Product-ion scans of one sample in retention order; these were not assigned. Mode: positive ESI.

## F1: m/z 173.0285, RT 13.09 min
{"peaks": [[55.0543, 236], [83.0492, 335], [101.0597, 652], [111.0440, 1659], [116.9661, 353], [129.0545, 770], [130.9818, 629], [131.0853, 259], [144.9975, 640], [145.0645, 232], [145.1015, 308], [155.0702, 1874], [156.9975, 415], [159.0130, 10000], [173.0288, 1431]]}

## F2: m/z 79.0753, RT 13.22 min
{"peaks": [[61.0107, 3459], [62.0186, 894], [62.9900, 324], [63.9978, 10000]]}

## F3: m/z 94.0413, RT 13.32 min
{"peaks": [[53.0388, 211], [65.0387, 214], [66.0464, 1955], [92.0576, 200], [94.0413, 10000]]}

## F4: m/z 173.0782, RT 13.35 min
{"peaks": [[55.0543, 289], [83.0490, 388], [101.0597, 694], [103.0324, 255], [111.0440, 1910], [116.9661, 325], [117.0699, 209], [127.0753, 176], [129.0545, 821], [130.9817, 556], [131.0855, 255], [144.9974, 449], [145.0647, 411], [145.1011, 443], [155.0702, 2096], [156.9974, 281], [159.0130, 7451], [173.0783, 10000]]}

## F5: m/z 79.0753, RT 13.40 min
{"peaks": [[61.0108, 3615], [62.0186, 874], [62.9900, 309], [63.9978, 10000]]}

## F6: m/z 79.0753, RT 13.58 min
{"peaks": [[61.0107, 3603], [62.0186, 795], [62.9900, 325], [63.9978, 10000]]}

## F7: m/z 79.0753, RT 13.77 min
{"peaks": [[61.0108, 3485], [62.0186, 913], [62.9900, 360], [63.9978, 10000]]}

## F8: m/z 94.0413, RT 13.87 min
{"peaks": [[53.0387, 210], [65.0386, 182], [66.0465, 1468], [92.0575, 228], [94.0413, 10000]]}

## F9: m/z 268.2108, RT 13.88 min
{"peaks": [[73.0285, 227], [132.0444, 10000], [180.0808, 330], [210.9429, 278], [251.1269, 227]]}

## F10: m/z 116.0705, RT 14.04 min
{"peaks": [[55.0544, 232], [56.0496, 5747], [60.0445, 2329], [63.9061, 227], [70.0651, 1510], [70.0732, 232], [71.0491, 2986], [72.0444, 374], [72.0806, 364], [74.0235, 220], [74.0600, 782], [74.0964, 1230], [82.8702, 204], [84.0444, 10000], [88.0757, 4258], [98.0600, 319], [99.0440, 1096], [116.0705, 5601]]}

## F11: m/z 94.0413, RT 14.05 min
{"peaks": [[53.0388, 98], [65.0387, 229], [66.0465, 1525], [92.0576, 140], [94.0413, 10000]]}

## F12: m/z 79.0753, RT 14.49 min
{"peaks": [[61.0108, 3479], [62.0186, 821], [62.9900, 345], [63.9978, 10000]]}

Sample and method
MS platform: Q Exactive HF
Material: river surface water
Extract: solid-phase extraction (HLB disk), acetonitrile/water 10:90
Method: LC-HRMS Q Exactive HF, positive mode
Setting: river, Luxembourg monitoring
Data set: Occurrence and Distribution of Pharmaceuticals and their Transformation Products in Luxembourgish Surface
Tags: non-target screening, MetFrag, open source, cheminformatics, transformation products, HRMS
